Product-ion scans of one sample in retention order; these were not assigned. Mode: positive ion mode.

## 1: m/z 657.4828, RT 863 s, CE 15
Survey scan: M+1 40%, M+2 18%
strong (>30%): 657.4852
medium (5-30%): 227.1987
weak (<5%): 84.0449 183.1396 251.1372 329.0823 345.4194 383.8543 447.2681 481.2077 529.2925 543.3171 545.6844 631.5988

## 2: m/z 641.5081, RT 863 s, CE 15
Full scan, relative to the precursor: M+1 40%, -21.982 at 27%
strong (>30%): 641.5082
weak (<5%): 81.0691 187.1123 337.2737 339.2863 387.3799 440.6648 473.7425 477.2493 477.2734 494.8185 600.4789 601.4883

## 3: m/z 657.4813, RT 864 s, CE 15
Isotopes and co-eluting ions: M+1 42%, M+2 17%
strong (>30%): 52.0307 338.1124 657.4833
medium (5-30%): 94.1056 139.8587 143.0442 153.0805 170.8065 203.0859 260.1874 274.2152 335.4158 373.2672 527.3336

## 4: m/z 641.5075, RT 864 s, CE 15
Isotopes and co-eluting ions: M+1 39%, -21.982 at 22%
strong (>30%): 641.5076
weak (<5%): 118.9980 196.0455 201.2155 215.8090 303.2302 359.2472 361.2704 413.1314 503.9758 532.7498 545.3356 600.4832 602.4815

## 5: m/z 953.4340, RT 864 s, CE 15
strong (>30%): 84.0810 824.4992 868.9162 876.6938 916.7224 925.4785 939.9518 942.7496 943.6210 947.8743 949.2358 951.0911 951.1468 953.4337

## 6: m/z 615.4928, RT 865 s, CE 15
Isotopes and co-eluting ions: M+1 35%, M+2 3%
strong (>30%): 615.4931
medium (5-30%): 264.2690
weak (<5%): 81.0709 95.0854 265.2700 302.2486 303.2285 313.2701 319.3073 335.2522 363.2915 525.8878 568.5277 576.3253

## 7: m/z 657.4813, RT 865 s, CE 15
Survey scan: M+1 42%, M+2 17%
strong (>30%): 657.4828
medium (5-30%): 227.1986 227.2044
weak (<5%): 201.0914 215.1378 313.2442 386.7668 426.7430 436.7010 523.4667 569.2003 570.1893 585.2607 641.2873

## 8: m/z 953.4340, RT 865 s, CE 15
strong (>30%): 824.9955 921.0641 925.6252 938.5931 940.7886 943.6241 953.4218
medium (5-30%): 631.4047 717.9300 824.4899 869.6376 914.4807 943.8427 951.4164

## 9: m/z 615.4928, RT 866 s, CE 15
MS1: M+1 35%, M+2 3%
strong (>30%): 615.4930
weak (<5%): 123.1162 246.0866 264.2641 264.2692 311.2596 337.2690 355.3278 401.4909 414.7041 459.3794 570.3751 601.5125 601.5321

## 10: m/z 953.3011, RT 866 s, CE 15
strong (>30%): 824.4927 951.7191 953.2985
medium (5-30%): 717.4272 717.9329 824.9897 871.8840 896.7126 915.8678 933.2081 939.7373 942.8253 950.3528 951.5583

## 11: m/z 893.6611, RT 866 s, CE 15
strong (>30%): 86.0964 129.1020 631.4057 717.4277 717.9279 773.9623 824.4910 824.9949 851.8986 868.1772 881.1511 885.7784 887.0750 890.0139

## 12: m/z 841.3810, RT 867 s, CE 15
strong (>30%): 84.0805 86.0960 129.1028 699.3816 717.4265 717.9317 779.7916 800.0356 807.4908 824.4909 836.9724 838.0295 839.2744 841.3798

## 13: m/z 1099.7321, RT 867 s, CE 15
strong (>30%): 1099.7250
medium (5-30%): 824.9966 938.2620 1028.7607 1048.0725 1049.0773 1080.4733 1096.6133 1096.8470 1097.5812 1097.9037 1097.9666 1098.1497 1099.7437

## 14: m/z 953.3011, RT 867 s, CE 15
strong (>30%): 129.1008 717.4290 717.9256 824.4899 850.6596 942.1017 948.6201 953.2953
medium (5-30%): 84.0810 773.9698 920.2136 951.0569 951.1583 951.7094

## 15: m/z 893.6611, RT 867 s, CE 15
strong (>30%): 129.1018 574.8644 717.4311 717.9281 824.4938 824.9962 858.0524 879.4457 882.9500 883.4778 891.7161 891.8361 891.9000 893.6660

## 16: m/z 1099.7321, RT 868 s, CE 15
strong (>30%): 1099.7267
medium (5-30%): 717.4271 824.4927 890.0074 1048.5807 1088.3319 1093.9097 1096.4542 1097.0347 1097.3252 1097.5745 1097.6383 1097.9501 1098.0565

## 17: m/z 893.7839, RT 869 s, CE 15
strong (>30%): 84.0806 86.0959 120.0811 129.1020 717.4325 717.9312 773.9673 824.4867 824.9861 825.4988 891.6575 891.7153 891.7789 893.7773

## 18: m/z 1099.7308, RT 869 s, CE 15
strong (>30%): 1099.7242
medium (5-30%): 129.1026 717.4293 717.9321 824.4902 824.9927 941.0362 1048.0819 1086.5767 1097.3903 1097.4487 1097.8827 1097.9445 1097.9946

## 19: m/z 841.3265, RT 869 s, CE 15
strong (>30%): 84.0804 120.0797 129.1022 342.1273 631.4038 699.0551 699.3926 717.4315 717.9290 791.4498 824.4892 826.2545 839.0729 839.4446

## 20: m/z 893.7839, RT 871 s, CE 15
strong (>30%): 84.0805 86.0967 120.0809 129.1012 699.3906 717.4265 773.9661 824.4994 824.9888 883.6781 888.4971 890.5201 891.2487 893.7731

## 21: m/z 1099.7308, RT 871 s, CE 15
strong (>30%): 1099.7267
medium (5-30%): 824.9918 1021.3899 1037.7974 1048.0879 1083.5046 1086.3073 1091.0663 1092.2231 1095.4930 1097.0862 1097.2697 1097.4027 1097.8894

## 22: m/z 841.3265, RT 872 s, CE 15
strong (>30%): 84.0807 120.0801 129.1024 574.8593 717.4267 758.2798 820.2767 824.1745 827.4118 830.1500 830.5643 838.2554 839.0273 839.1313

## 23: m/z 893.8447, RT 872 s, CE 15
strong (>30%): 84.0804 86.0961 120.0814 129.1017 717.4295 763.0123 824.4907 824.9938 854.7234 855.2889 858.2222 866.8200 881.3105 893.8339

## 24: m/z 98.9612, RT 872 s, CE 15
strong (>30%): 83.3434

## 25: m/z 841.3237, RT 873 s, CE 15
strong (>30%): 84.0810 86.0968 120.0812 129.1021 717.4308 762.6462 773.9699 796.8077 806.6305 824.4937 826.6359 827.2302 831.6164 841.3135

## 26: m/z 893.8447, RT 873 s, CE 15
strong (>30%): 84.0806 120.0810 129.1020 717.4316 717.9338 773.9666 824.4940 824.9908 827.3113 878.2199 889.6049 890.0194 890.5009 891.9949

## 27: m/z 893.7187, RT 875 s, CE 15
strong (>30%): 76.8829 129.1014 717.4261 823.0905 824.4886 824.9965 826.0872 833.6918 835.1815 840.4199 850.5916 867.3773 872.1211 890.5175

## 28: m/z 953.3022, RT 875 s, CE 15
strong (>30%): 120.0807 129.1029 631.4029 717.4260 717.9311 824.4938 927.0723 932.9929 945.2017 948.9919 949.1837 950.2212 951.3103 953.2894

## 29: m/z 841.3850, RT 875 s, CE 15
strong (>30%): 84.0807 120.0807 129.1025 574.8624 717.4276 717.9281 762.8185 797.6146 822.6767 824.9944 825.4983 831.7181 838.1506 839.4918

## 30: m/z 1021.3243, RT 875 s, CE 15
strong (>30%): 824.4926 824.9887 1018.8218 1021.3140 1021.3304
medium (5-30%): 129.1015 956.8439 986.5414 991.3618 995.2026 998.0435 1017.4301 1017.7073 1019.6120

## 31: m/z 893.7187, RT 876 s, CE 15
strong (>30%): 84.0805 86.0962 120.0806 129.1019 717.9257 799.5614 802.8853 824.4915 824.9926 880.6276 882.3488 885.7610 889.9877 891.8302

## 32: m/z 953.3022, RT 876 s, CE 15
strong (>30%): 84.0798 120.0802 129.1022 717.4257 824.9955 852.1946 941.1630 942.0272 945.9692 949.2598 950.4573 951.4913 951.7119 953.2951

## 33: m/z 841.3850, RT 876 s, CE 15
strong (>30%): 84.0802 120.0806 129.1020 574.8645 699.3928 717.4288 717.9315 819.6927 824.4902 824.9913 826.9197 838.0074 838.2953 839.5548

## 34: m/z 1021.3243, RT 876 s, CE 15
strong (>30%): 1018.8389 1021.3157
medium (5-30%): 629.3602 717.9247 824.4958 880.2742 940.7154 954.3888 1009.1685 1014.8185 1018.2181 1019.0621 1019.1927 1019.3239

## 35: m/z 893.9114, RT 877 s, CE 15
strong (>30%): 129.1017 717.4258 717.9313 781.7603 784.2153 824.4938 824.9932 865.5788 872.4319 878.6490 879.4459 881.8896 890.4817 893.9055

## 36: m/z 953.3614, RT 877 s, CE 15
strong (>30%): 940.7618 951.1603 953.3682
medium (5-30%): 84.0802 129.1020 717.4248 717.9348 824.4929 873.2224 937.1965 942.1005 948.7485 950.0001 951.5184

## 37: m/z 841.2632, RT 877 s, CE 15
strong (>30%): 84.0808 86.0961 120.0802 129.1016 342.1312 574.8655 631.4058 699.0570 717.4357 717.9256 718.4285 810.8480 814.2717 824.4956

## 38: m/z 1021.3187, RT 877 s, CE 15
strong (>30%): 717.4306 824.4923 824.9920 900.3022 908.6429 978.4487 1009.1017 1012.6123 1016.0164 1017.4594 1017.8973 1018.9440 1019.0580 1021.3196

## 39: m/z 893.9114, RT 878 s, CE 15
strong (>30%): 129.1032 693.3845 717.4267 824.9930 825.4982 875.0883 881.4179 882.8683 886.3865 888.1887 890.0099 891.1995 891.5225 893.9205

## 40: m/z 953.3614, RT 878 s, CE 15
strong (>30%): 824.4890 825.4937 948.0282 953.3608
medium (5-30%): 129.1025 895.2844 930.4308 933.1376 940.9686 941.9590 942.1030 942.1479 946.2650 951.3668

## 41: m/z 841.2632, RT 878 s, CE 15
strong (>30%): 84.0812 86.0966 120.0814 129.1018 665.3734 699.3882 717.9250 815.4974 827.4764 827.9587 828.9658 830.2613 837.4380 841.2610

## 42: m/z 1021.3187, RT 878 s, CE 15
strong (>30%): 1021.3216
medium (5-30%): 86.0963 129.1015 825.0010 871.8045 915.3643 978.7070 983.8992 1017.2411 1017.3548 1019.0480 1019.2433 1019.5156 1019.8018

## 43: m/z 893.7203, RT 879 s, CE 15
strong (>30%): 129.1022 689.5546 727.8567 765.5480 804.5773 824.4911 830.0820 844.0320 852.3567 866.1927 867.7107 878.8413 879.6736 881.8091

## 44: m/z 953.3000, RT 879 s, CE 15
strong (>30%): 129.1019 717.4323 824.4961 824.9929 890.5159 900.1680 931.4755 942.0369 942.1732 946.7394 949.7041 950.2335 950.5825 953.3015

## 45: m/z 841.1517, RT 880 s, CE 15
strong (>30%): 84.0803 86.0964 129.1021 717.4288 717.9293 774.4725 824.4904 825.0034 829.3183 830.4579 831.2565 838.1404 839.3814 841.1515

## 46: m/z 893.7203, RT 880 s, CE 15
strong (>30%): 84.0797 129.1027 717.9297 791.9011 824.4919 877.8303 879.0573 881.9621 883.0952 883.1497 887.2230 891.6048 892.0247 893.7123

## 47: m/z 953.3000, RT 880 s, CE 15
strong (>30%): 773.9674 824.4960 824.9871 879.6627 932.9606 939.7664 942.0274 942.2758 944.5187 946.2925 946.5369 950.3039 950.4393 950.9663

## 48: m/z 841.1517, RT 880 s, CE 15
strong (>30%): 84.0440 129.1028 193.7867 642.4553 717.4299 815.9592 823.5463 824.9913 828.0145 829.3743 830.4376 835.0428 838.1973 838.2860

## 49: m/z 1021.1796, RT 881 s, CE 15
strong (>30%): 127.1100 905.4905 960.8365 983.2961 1006.6101 1012.2347 1016.6005 1017.9449 1018.2879 1019.0150 1019.3622 1019.6683 1021.1701
medium (5-30%): 631.4073

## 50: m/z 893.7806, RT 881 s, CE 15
strong (>30%): 62.9713 64.0167 129.1018 224.8185 717.9239 747.9732 770.1650 824.4912 865.4613 878.5881 880.0624 885.6310 891.8606 893.7729

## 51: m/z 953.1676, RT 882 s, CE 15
strong (>30%): 717.4301 824.4918 919.8553 935.3445 940.0424 940.6369 940.9013 942.1384 942.3600 943.4237 949.7654 950.3397 950.4848 951.4696

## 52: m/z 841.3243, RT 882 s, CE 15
strong (>30%): 84.0815 129.1011 717.4357 763.8644 802.1523 802.9718 806.3918 822.3704 823.6791 824.4971 830.9613 834.6008 838.8712 839.1443

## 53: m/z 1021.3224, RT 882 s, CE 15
strong (>30%): 1021.3162
medium (5-30%): 717.4268 789.7827 873.7215 996.2975 1009.3043 1014.7222 1014.9371 1016.3654 1016.8996 1017.5765 1018.4714 1019.3308 1019.3945

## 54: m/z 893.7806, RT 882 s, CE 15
strong (>30%): 129.1032 245.9185 717.4289 824.9919 869.7967 881.6423 883.1517 893.7820
medium (5-30%): 120.0817 774.9744 863.2019 870.7922 872.7132 892.0358

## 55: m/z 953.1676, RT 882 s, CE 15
strong (>30%): 823.2339 824.9944 878.4542 932.7864 935.7999 938.9579 940.4637 949.1560 949.7245 950.9506 951.2391 951.3616 951.3910 951.6108

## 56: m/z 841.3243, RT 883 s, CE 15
strong (>30%): 84.0807 129.1014 717.4344 731.8945 751.6030 825.0031 828.9420 829.9011 829.9910 830.4474 833.9506 838.4421 838.7796 839.3829

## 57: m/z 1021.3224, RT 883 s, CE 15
strong (>30%): 1019.3502 1021.3184
medium (5-30%): 824.4866 973.0834 999.1237 1003.3868 1005.6749 1008.6270 1009.6785 1013.1119 1015.7710 1017.3696 1018.5946 1018.8154

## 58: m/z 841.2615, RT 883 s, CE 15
strong (>30%): 129.1010 743.5674 763.3868 763.7991 779.4791 780.5410 785.9231 789.2975 793.7087 801.0999 811.6202 834.4156 839.3177 839.6218

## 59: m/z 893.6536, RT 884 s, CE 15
strong (>30%): 120.0810 129.1021 717.4251 837.1977 864.9404 870.6521 880.8971 887.3030 888.5470 889.6988 891.5789 891.7818 891.8447 893.6468

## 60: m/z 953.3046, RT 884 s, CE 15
strong (>30%): 84.0802 120.0798 363.7650 824.4917 886.0703 918.8480 932.9334 942.0251 942.4640 943.1617 948.2723 949.9003 949.9345 950.5367

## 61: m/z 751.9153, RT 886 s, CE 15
strong (>30%): 86.0969 129.1026 342.1281 518.2042 525.8326 550.3290 631.4155 657.3790 667.2836 694.3918 696.3768 710.3904 717.4315 718.6768

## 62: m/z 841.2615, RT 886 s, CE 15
strong (>30%): 129.0997 129.1067 553.0682 576.6820 665.3690 699.3883 717.4174 743.9883 759.9005 771.4012 804.1901 824.4888 837.7496 838.5780

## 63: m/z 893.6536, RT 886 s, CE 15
strong (>30%): 104.0522 565.7307 631.9075 640.8580 646.5953 726.5269 741.8934 773.9733 774.4664 794.0022 817.3953 878.6783 879.8914 884.3068

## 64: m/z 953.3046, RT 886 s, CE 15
strong (>30%): 120.0801 254.1104 342.1317 526.9922 575.3707 636.8472 741.7773 774.4716 788.7944 869.4832 882.0635 913.0005 924.2396 937.4960

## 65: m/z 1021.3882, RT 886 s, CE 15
strong (>30%): 60.0467 86.0955 182.0885 574.8630 665.7133 688.3593 717.9233 824.4762 825.5027 893.0987 902.6556 937.1307 987.4704 998.5564

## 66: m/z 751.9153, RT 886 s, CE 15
strong (>30%): 84.0456 102.0546 120.0816 136.0752 313.1549 409.2006 470.5697 478.8818 496.2635 518.3255 550.3320 597.3536 631.3501 631.4136

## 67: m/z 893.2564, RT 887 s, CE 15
strong (>30%): 781.3325 845.8710 848.7040 856.1260 858.5234 860.8326 869.6541 869.7566 872.7158 879.8967 881.5444 882.2102 884.0877 886.8253

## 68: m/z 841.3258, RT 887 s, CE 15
strong (>30%): 86.0964 107.0670 129.1038 390.2053 390.2935 524.7911 699.3884 767.3466 773.9603 783.4202 804.7062 825.8106 827.6398 834.9857

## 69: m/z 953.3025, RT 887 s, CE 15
strong (>30%): 70.0650 717.4315 738.7635 824.9806 876.9363 896.7311 927.2415 928.0429 929.9453 930.4786 934.9537
medium (5-30%): 129.1038 525.6762 931.9281

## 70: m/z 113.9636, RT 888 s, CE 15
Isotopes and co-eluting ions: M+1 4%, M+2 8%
strong (>30%): 55.3281 62.3884 78.6011

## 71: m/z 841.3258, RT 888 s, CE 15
strong (>30%): 120.0797 136.0775 283.1400 326.8050 525.7385 547.3093 561.2724 594.0071 631.3992 708.9181 718.0588 730.0568 758.9446 838.8038

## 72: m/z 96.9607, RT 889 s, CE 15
strong (>30%): 63.0151 78.6716
medium (5-30%): 51.5353 52.7773 54.7692 60.3182 61.3828 62.8069 70.5432 73.9073 77.3785 87.3268 88.0021 94.7963

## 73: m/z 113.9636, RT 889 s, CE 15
strong (>30%): 51.1459 78.2757 107.5673

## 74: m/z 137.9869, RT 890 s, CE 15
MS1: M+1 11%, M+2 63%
strong (>30%): 96.9623

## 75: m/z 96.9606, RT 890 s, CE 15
strong (>30%): 60.9519 62.7906 84.4868
medium (5-30%): 59.7492 59.8842 60.0416 64.3790 65.6081 73.5616 75.1129 79.4977 83.4215 89.6908 92.1554

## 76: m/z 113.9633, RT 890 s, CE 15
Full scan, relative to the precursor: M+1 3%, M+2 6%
strong (>30%): 104.5863
medium (5-30%): 66.5181

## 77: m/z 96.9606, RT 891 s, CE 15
strong (>30%): 67.0456
medium (5-30%): 77.3627

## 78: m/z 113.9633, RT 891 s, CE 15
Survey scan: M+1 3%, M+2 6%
strong (>30%): 106.6347
medium (5-30%): 59.2183
weak (<5%): 104.0598

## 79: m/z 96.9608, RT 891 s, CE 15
strong (>30%): 54.0747 86.9694 87.0551
medium (5-30%): 67.0480 82.9540

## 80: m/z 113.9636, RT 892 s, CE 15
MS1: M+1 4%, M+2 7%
strong (>30%): 55.5357 61.2273

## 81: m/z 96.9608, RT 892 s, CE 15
strong (>30%): 89.7012

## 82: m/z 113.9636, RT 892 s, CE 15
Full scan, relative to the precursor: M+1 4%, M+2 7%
strong (>30%): 57.3402 82.8547 88.3879 95.8689 107.2980

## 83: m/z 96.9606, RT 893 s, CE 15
strong (>30%): 54.1036 58.7153 80.5090 88.4265 93.8296
medium (5-30%): 52.8566 60.9997 72.1607 85.9503 95.4415

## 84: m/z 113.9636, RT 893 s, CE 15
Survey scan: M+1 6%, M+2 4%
strong (>30%): 58.9396 59.5541 60.0432 88.0229

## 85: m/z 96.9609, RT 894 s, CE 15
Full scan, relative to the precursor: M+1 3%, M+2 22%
strong (>30%): 71.1461 73.5639 76.1068 80.4377 91.1552 94.8529
medium (5-30%): 52.6141 68.8197 83.5218 83.9771

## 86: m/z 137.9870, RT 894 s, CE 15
strong (>30%): 98.9378

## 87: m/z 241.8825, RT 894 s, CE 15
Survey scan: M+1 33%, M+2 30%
strong (>30%): 144.8653 156.8658 158.8890 161.0519 161.9868 172.0743 172.8619 173.8718 185.8589 185.8678
medium (5-30%): 78.0623 90.9454 113.9602 131.0808

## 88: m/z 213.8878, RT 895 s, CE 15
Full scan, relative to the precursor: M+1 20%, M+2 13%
strong (>30%): 92.9019 96.9594 96.9630 100.9338
medium (5-30%): 97.9667 117.0705 131.9305 153.8631 155.8566 155.8730 187.0807

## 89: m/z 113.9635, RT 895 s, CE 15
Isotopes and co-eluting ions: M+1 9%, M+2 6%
strong (>30%): 77.0363 86.0735 107.7367

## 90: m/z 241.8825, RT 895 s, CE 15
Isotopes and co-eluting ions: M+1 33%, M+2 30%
strong (>30%): 72.9390 74.9387 87.0908 131.9736 140.8656 140.8714 140.8753 147.1150 153.8758 154.9768 155.8560 172.8646 173.8688 210.9500

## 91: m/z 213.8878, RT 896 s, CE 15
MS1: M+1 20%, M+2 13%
strong (>30%): 93.9739 101.9401 152.9050 169.1304
medium (5-30%): 69.9418 96.9594 114.9375 122.9484 131.9304 139.8635 146.0863 175.9185

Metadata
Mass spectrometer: Waters SYNAPT G2-S
